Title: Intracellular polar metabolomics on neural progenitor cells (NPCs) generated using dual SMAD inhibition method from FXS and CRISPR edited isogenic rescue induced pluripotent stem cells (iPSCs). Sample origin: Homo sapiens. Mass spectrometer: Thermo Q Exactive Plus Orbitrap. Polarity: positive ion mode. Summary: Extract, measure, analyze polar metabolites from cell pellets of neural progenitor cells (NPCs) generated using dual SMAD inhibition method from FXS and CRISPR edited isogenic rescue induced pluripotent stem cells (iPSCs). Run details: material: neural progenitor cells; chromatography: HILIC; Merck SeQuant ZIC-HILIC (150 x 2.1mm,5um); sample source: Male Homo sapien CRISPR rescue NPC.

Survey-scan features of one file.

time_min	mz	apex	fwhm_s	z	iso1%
2.21	521.985	9.5e5	17	3	95
2.21	270.191	7.8e5	9	-	-
2.24	673.912	3.7e6	16	-	-
2.24	604.353	1.0e6	14	1	42
2.24	253.164	9.4e5	10	-	-
2.24	468.959	8.6e5	13	3	61
2.24	685.906	8.0e5	16	-	-
2.26	543.004	3.5e6	17	-	-
2.26	72.266	1.9e6	14	-	-
2.26	483.634	1.7e6	17	3	93
2.26	619.868	1.4e6	11	2	76
2.26	575.842	1.2e6	11	2	50
2.26	74.767	1.2e6	13	-	-
2.26	850.017	9.8e5	16	-	-
2.26	641.882	9.0e5	14	2	89
2.28	650.395	3.6e7	16	2	68
2.28	628.382	3.2e7	16	2	65
2.28	606.369	2.8e7	14	2	59
2.28	584.356	2.1e7	13	2	60
2.28	562.343	1.5e7	14	2	60
2.28	209.138	1.0e7	9	1	10
2.28	540.330	8.6e6	14	2	63
2.28	518.317	5.0e6	13	2	63
2.28	498.309	3.4e6	17	3	77
2.28	651.899	3.0e6	16	-	-
2.28	226.165	1.3e6	10	-	-
2.28	597.855	1.3e6	10	2	73
2.28	492.634	9.1e5	14	3	47
2.28	507.310	8.3e5	16	-	-
2.31	496.303	2.8e6	11	2	54
2.31	474.290	1.4e6	10	2	54
2.31	432.280	9.1e5	84	-	-
2.31	664.397	8.1e5	14	-	-
2.36	165.112	4.1e6	7	-	-
2.36	127.123	1.4e6	17	-	-
2.47	195.123	1.2e6	18	-	-
2.55	114.092	1.2e7	11	1	7
2.55	104.071	1.8e6	33	-	-
2.55	131.118	9.4e5	28	-	-
2.55	90.092	8.9e5	16	-	-
2.57	88.076	4.4e6	17	-	-
2.57	124.087	2.9e6	37	-	-
2.59	360.362	3.0e7	23	1	27
2.59	118.086	1.2e7	23	-	-
2.59	86.097	1.5e6	21	-	-
2.59	388.253	1.1e6	84	-	-
2.62	104.107	5.2e6	17	-	-
2.66	122.081	9.8e6	73	-	-
2.66	149.071	1.3e6	33	-	-
2.69	88.076	4.8e6	9	-	-
2.71	91.054	6.9e5	27	1	12
2.76	332.331	1.2e8	24	1	26
2.83	118.086	1.2e7	19	-	-
2.85	125.071	2.4e6	56	-	-
2.85	126.055	2.1e6	7	-	-
2.97	304.299	2.0e7	23	1	22
2.97	88.076	4.5e6	6	-	-
2.97	126.055	2.5e6	7	-	-
3.09	344.227	1.1e6	107	-	-
3.09	283.175	9.2e5	106	1	14
3.09	202.180	8.8e5	24	1	12
3.14	206.025	1.1e6	111	-	-
3.14	365.157	8.0e5	93	-	-
3.16	88.076	4.7e6	17	-	-
3.19	123.055	1.1e7	29	1	7
3.19	126.055	2.2e6	14	-	-
3.26	91.055	7.7e5	43	-	-
3.26	300.201	7.5e5	108	-	-
3.33	126.055	2.5e6	9	-	-
3.35	91.055	8.6e5	11	-	-
3.52	178.122	3.9e7	53	1	12
3.52	91.055	8.7e5	9	-	-
3.54	168.069	2.7e6	126	-	-
3.54	246.170	1.3e6	26	1	13
3.54	141.102	7.0e5	78	-	-
3.57	126.055	2.6e6	19	-	-
3.59	119.090	9.1e5	78	1	9
3.61	239.148	1.4e6	111	1	15
3.61	121.040	9.3e5	20	-	-
3.73	170.081	3.2e7	14	1	9
3.73	152.070	5.6e6	13	1	7
3.73	134.060	1.0e6	13	1	7
3.76	271.074	4.0e6	23	1	13
3.83	168.065	8.3e5	17	1	13
3.85	150.055	8.9e5	16	1	13
3.88	90.092	9.9e5	36	-	-
3.92	127.123	3.3e6	91	-	-
4.00	232.154	2.1e7	23	1	12
4.02	114.066	1.1e6	107	-	-
4.04	150.112	1.5e6	21	1	7
4.04	276.195	7.3e5	183	-	-
4.07	118.086	2.0e7	64	-	-
4.16	88.076	5.0e6	77	-	-
4.21	131.118	1.1e6	91	-	-
4.23	125.071	2.5e6	61	-	-
4.30	74.097	3.0e6	120	-	-
4.33	126.055	2.9e6	39	-	-
4.35	113.107	2.7e6	81	-	-
4.40	119.090	1.2e6	44	-	-
4.42	104.107	1.1e7	151	1	6
4.42	125.071	2.6e6	102	-	-
4.42	258.073	7.2e5	20	-	-
4.45	242.099	1.1e7	20	1	11
4.45	184.097	1.9e6	23	1	10
4.45	90.055	1.1e6	23	-	-
4.47	220.118	1.0e8	21	1	10
4.47	202.107	6.4e6	23	1	9
4.47	126.055	2.4e6	11	-	-
4.49	124.087	4.0e6	150	-	-
4.49	74.097	3.3e6	11	-	-
4.52	245.095	7.8e5	20	1	16
4.66	114.066	1.5e6	34	1	5
4.76	122.081	8.5e6	7	-	-
4.76	218.138	2.6e6	19	-	-
4.76	115.087	1.0e6	67	-	-
4.83	166.086	1.3e7	14	1	10
4.83	120.081	1.3e7	14	1	8
4.83	140.118	1.3e6	110	-	-
4.83	103.055	8.3e5	14	-	-
4.85	88.076	7.3e6	19	-	-
4.87	127.123	2.5e6	64	-	-
4.90	234.077	1.2e6	174	-	-
4.92	88.076	8.0e6	33	-	-
4.95	113.107	3.6e6	40	-	-
4.95	111.092	1.0e6	63	-	-
4.95	144.982	8.7e5	167	-	-
4.97	74.097	5.2e6	33	-	-
4.97	95.061	1.2e6	177	-	-
4.97	127.087	8.7e5	56	-	-
5.04	126.055	3.1e6	11	-	-
5.06	112.087	7.4e5	134	-	-
5.09	118.086	2.6e7	80	-	-
5.09	115.087	1.2e6	41	-	-
5.09	137.046	1.0e6	17	-	-
5.11	112.051	1.8e6	16	1	5
5.16	126.055	3.4e6	17	1	8
5.18	113.107	3.7e6	11	-	-
5.18	87.092	7.6e5	50	-	-
5.21	156.042	1.3e6	97	-	-
5.21	162.112	7.6e5	54	-	-
5.23	138.102	1.7e6	66	-	-
5.23	140.118	1.4e6	21	-	-
5.26	86.097	5.3e6	7	-	-
5.26	104.118	1.3e6	47	-	-
5.28	122.081	8.8e6	40	-	-
5.28	105.102	5.3e6	151	-	-
5.33	132.102	1.2e7	14	1	7
5.33	86.097	6.0e6	10	1	6
5.35	127.087	8.5e5	31	-	-
5.37	171.113	3.5e6	190	-	-
5.37	250.051	1.4e6	74	1	9
5.37	126.103	7.9e5	20	-	-
5.42	74.097	5.7e6	20	-	-
5.42	113.107	3.8e6	20	-	-
5.42	126.055	2.8e6	20	-	-
5.47	277.061	1.6e7	27	1	8
5.47	198.087	1.1e6	16	-	-
5.49	975.383	1.3e6	23	1	39
5.49	297.159	9.9e5	27	-	-
5.52	118.086	2.1e7	8	-	-
5.52	738.288	1.3e6	25	1	52
5.52	174.149	1.1e6	13	-	-
5.52	312.194	7.0e5	16	-	-
5.54	204.123	2.1e7	16	1	10
5.54	515.160	4.2e6	23	-	-
5.54	239.086	1.1e6	18	-	-
5.54	285.167	7.3e5	24	-	-
5.54	238.986	7.1e5	13	-	-
5.56	239.116	4.0e6	16	-	-
5.56	239.129	1.0e6	10	-	-
5.56	239.074	7.1e5	14	-	-
5.59	477.204	1.4e8	16	1	18
5.59	715.302	5.7e6	16	1	30
5.59	240.104	4.3e6	18	-	-
5.59	450.193	2.1e6	25	1	22
5.59	953.400	1.2e6	17	1	51
5.61	239.106	7.7e8	18	1	8
5.63	132.102	7.6e6	20	-	-
5.63	131.118	1.6e6	80	-	-
5.63	370.200	1.1e6	14	-	-
5.63	506.202	9.6e5	28	-	-
5.63	477.169	8.3e5	17	-	-
5.63	99.091	7.7e5	13	-	-
5.66	284.163	5.5e6	25	-	-
5.66	753.256	1.0e6	25	1	37
5.66	239.068	9.3e5	13	-	-
5.66	516.163	8.6e5	7	-	-
5.66	144.065	8.3e5	281	-	-
5.70	607.739	6.8e5	8	2	61
5.75	737.284	4.5e6	25	-	-
5.77	118.086	3.1e7	16	-	-
5.77	150.058	5.7e6	13	1	7
5.77	499.186	5.5e6	30	1	20
5.77	343.200	5.2e6	33	1	11
5.77	360.179	4.0e6	31	-	-
5.77	133.032	2.2e6	10	1	6
5.80	342.216	1.5e6	14	-	-
5.80	327.206	1.0e6	16	1	15
5.80	104.053	7.2e5	13	-	-
5.82	205.097	8.7e5	14	1	16
5.85	261.088	7.8e6	37	1	8
5.85	188.070	1.3e6	16	1	13
5.87	119.090	1.9e6	161	-	-
5.87	130.159	1.6e6	44	-	-
5.89	131.118	2.4e6	16	-	-
5.92	123.055	4.6e6	38	-	-
5.92	95.061	1.3e6	17	-	-
5.92	126.103	9.6e5	13	-	-
5.94	113.107	6.5e6	24	1	7
5.94	149.071	2.6e6	56	-	-
5.94	145.133	1.9e6	7	1	8
5.94	96.045	1.9e6	6	-	-
5.94	110.060	1.8e6	6	-	-
5.94	109.076	7.8e5	49	-	-
5.96	126.055	4.0e6	21	1	7
5.99	139.050	2.0e6	16	1	8
5.99	95.061	1.2e6	26	-	-
6.04	74.097	6.5e6	38	-	-
6.04	72.081	1.7e6	27	-	-
6.06	147.113	1.7e6	56	1	8
6.11	124.087	3.2e6	68	-	-
6.11	127.087	1.2e6	37	1	8
6.11	111.092	1.1e6	51	-	-
6.13	104.118	1.8e6	23	-	-
6.13	126.103	1.1e6	16	-	-
6.18	74.097	6.5e6	37	-	-
6.20	115.123	1.0e6	83	-	-
6.23	131.118	2.2e6	29	-	-
6.23	123.040	1.5e6	36	-	-
6.23	115.087	1.3e6	49	-	-
6.27	88.076	8.1e6	10	-	-
6.30	138.102	2.8e6	33	-	-
6.30	140.118	1.7e6	31	-	-
6.32	126.055	2.6e6	13	-	-
6.37	104.118	1.9e6	14	-	-
6.37	189.123	1.8e6	14	1	10
6.37	194.117	1.4e6	120	-	-
6.39	118.086	3.3e7	94	-	-
6.39	87.092	1.2e6	36	-	-
6.39	130.159	1.1e6	9	-	-
6.39	127.050	8.0e5	16	-	-
6.42	88.076	8.4e6	19	-	-
6.44	122.081	8.9e6	56	-	-
6.44	95.061	1.1e6	6	-	-
6.46	72.081	5.4e6	17	1	6
6.49	123.055	4.4e6	16	-	-
6.51	105.102	7.3e6	53	-	-
6.51	126.055	3.7e6	16	-	-
6.54	113.108	4.6e6	31	-	-
6.54	104.118	2.0e6	13	-	-
6.54	168.069	1.6e6	66	-	-
6.54	129.102	1.5e6	51	-	-
6.54	87.092	1.4e6	20	-	-
6.54	90.092	1.3e6	154	-	-
6.54	126.103	1.3e6	28	-	-
6.54	95.061	1.1e6	57	-	-
6.56	123.040	1.6e6	21	-	-
6.58	70.066	6.8e6	6	-	-
6.61	115.087	1.1e6	16	-	-
6.63	116.065	2.0e6	13	-	-
6.63	129.102	1.5e6	16	-	-
6.63	146.165	7.1e5	93	-	-
6.65	70.066	2.5e7	6	-	-
6.68	116.074	2.5e6	13	1	15
6.68	156.042	1.8e6	27	1	6
6.68	90.092	1.6e6	36	-	-
6.70	139.123	8.3e5	115	-	-
6.70	368.166	6.9e5	11	1	24
6.73	116.071	4.2e8	13	1	6
6.73	70.066	2.7e7	9	1	8
6.73	117.068	1.5e6	13	1	8
6.75	234.077	2.4e6	23	-	-
6.75	157.097	1.3e6	20	1	8
6.75	180.102	7.9e5	17	-	-
6.77	136.076	1.6e6	10	1	11
6.80	182.081	4.2e6	16	1	10
6.80	104.118	2.3e6	24	-	-
6.80	165.054	1.2e6	16	1	12
6.84	138.102	4.9e6	23	1	9
6.84	250.051	2.4e6	31	-	-
6.84	127.087	1.3e6	50	1	10
6.84	203.175	7.7e5	98	-	-
6.87	113.108	3.6e6	20	-	-
6.87	118.123	2.7e6	11	1	8
6.87	72.081	2.0e6	44	-	-
6.87	224.128	1.9e6	115	1	16
6.87	140.118	1.9e6	27	1	13
6.87	129.102	1.4e6	20	1	10
6.89	87.092	1.6e6	11	1	6
6.89	240.095	1.2e6	20	-	-
6.89	115.087	1.1e6	37	-	-
6.94	88.076	8.4e6	9	-	-
6.94	126.055	2.8e6	9	-	-
6.96	122.081	1.1e7	21	1	5
6.96	87.044	5.5e6	6	-	-
6.96	218.113	2.5e6	16	1	8
6.96	104.071	1.6e6	24	-	-
6.99	88.076	8.8e6	6	-	-
6.99	105.102	8.0e6	33	1	5
6.99	123.055	4.5e6	10	-	-
7.01	113.107	3.4e6	9	-	-
7.06	87.092	1.3e6	19	-	-
7.08	104.118	2.3e6	13	-	-
7.11	146.117	1.1e8	16	1	0
7.11	162.112	7.2e7	13	1	7
7.11	87.044	1.3e7	19	1	5
7.11	147.121	9.3e6	16	1	3
7.11	88.076	9.1e6	19	1	5
7.11	124.087	2.4e6	70	-	-
7.11	123.040	2.0e6	31	1	4
7.13	111.092	1.0e6	20	-	-
7.15	119.090	8.1e5	14	-	-
7.20	74.097	6.0e6	36	-	-
7.20	303.137	7.0e5	21	1	14
7.22	198.089	2.5e6	11	1	8
7.25	130.159	1.1e6	137	-	-
7.27	88.112	1.0e6	19	-	-
7.27	100.112	9.4e5	24	-	-
7.30	113.107	3.4e6	37	-	-
7.30	129.102	1.4e6	21	-	-
7.30	90.092	1.1e6	10	-	-
7.34	276.195	7.9e5	44	1	18
7.37	255.101	9.3e5	7	-	-
7.39	140.118	1.7e6	9	-	-
7.39	90.092	1.3e6	16	1	6
7.41	126.055	2.3e6	21	-	-
7.58	711.069	8.4e5	13	-	-
7.60	713.066	1.1e6	13	1	8
7.60	144.065	8.7e5	9	-	-
7.60	446.053	8.5e5	13	-	-
7.60	340.047	8.2e5	11	-	-
7.60	444.056	7.4e5	13	-	-
7.63	338.050	9.9e5	11	-	-
7.63	499.056	8.0e5	11	-	-
7.65	178.071	8.0e5	9	-	-
7.68	74.061	8.7e5	7	-	-
7.70	212.095	3.5e7	31	1	8
7.70	126.055	2.5e6	11	-	-
7.72	144.065	1.2e6	9	1	9
7.75	111.092	1.2e6	29	1	7
7.77	102.055	4.2e6	7	1	5
7.77	138.102	3.0e6	13	-	-
7.77	132.077	1.3e6	4	-	-
7.80	120.066	1.6e7	11	1	4
7.80	88.076	8.5e6	6	-	-
7.80	74.061	4.3e6	13	1	4
7.80	87.092	1.4e6	7	-	-
7.82	74.097	6.1e6	11	-	-
7.82	126.055	2.9e6	9	-	-
7.82	106.086	1.6e6	17	-	-
7.82	126.103	1.1e6	11	-	-
7.87	156.077	1.7e7	14	1	6
7.87	110.071	4.9e6	13	1	6
7.87	123.040	2.0e6	16	-	-
7.87	127.087	1.1e6	13	-	-
7.87	114.066	7.7e5	13	-	-
7.91	104.118	3.0e6	14	-	-
7.91	95.061	1.2e6	55	-	-
7.94	74.097	6.2e6	18	-	-
7.94	87.092	1.7e6	9	-	-
7.94	111.055	1.6e6	11	-	-
7.94	90.092	1.3e6	92	-	-
7.94	111.092	1.2e6	60	-	-
7.96	132.077	4.9e7	13	1	0
7.96	88.076	1.0e7	36	-	-
7.96	126.055	3.4e6	9	-	-
7.96	133.080	2.3e6	11	1	16
7.99	104.107	7.0e6	18	1	6
7.99	258.110	5.3e6	11	1	9
7.99	203.175	1.0e6	30	1	10
7.99	212.139	7.9e5	27	-	-
8.01	105.102	1.0e7	58	1	5
8.01	90.055	6.8e6	10	1	4
8.01	104.118	3.7e6	7	-	-
8.01	140.118	2.7e6	21	-	-
8.01	87.092	2.1e6	20	1	6
8.01	123.040	1.9e6	20	-	-
8.01	126.103	1.5e6	20	-	-
8.01	127.087	1.4e6	10	1	11
8.01	141.102	1.2e6	30	1	12
8.03	83.061	3.4e6	14	1	5
8.03	72.081	1.9e6	28	-	-
8.06	129.066	2.3e7	13	1	6
8.06	84.045	6.0e6	4	-	-
8.08	138.102	3.0e6	36	-	-
8.08	140.118	2.7e6	10	-	-
8.08	131.053	2.7e6	4	-	-
8.08	101.071	1.7e6	6	-	-
8.08	195.113	1.1e6	30	-	-
8.08	261.126	1.1e6	14	1	12
8.08	177.102	7.9e5	28	-	-
8.08	213.123	7.4e5	30	-	-
8.10	152.118	1.3e6	30	1	10
8.10	85.048	1.3e6	6	-	-
8.13	169.058	8.1e6	18	1	6
8.13	131.118	3.4e6	16	1	7
8.13	250.051	2.6e6	24	1	7
8.13	151.048	1.6e6	18	-	-
8.13	146.165	9.6e5	55	-	-
8.13	348.070	8.3e5	14	1	13
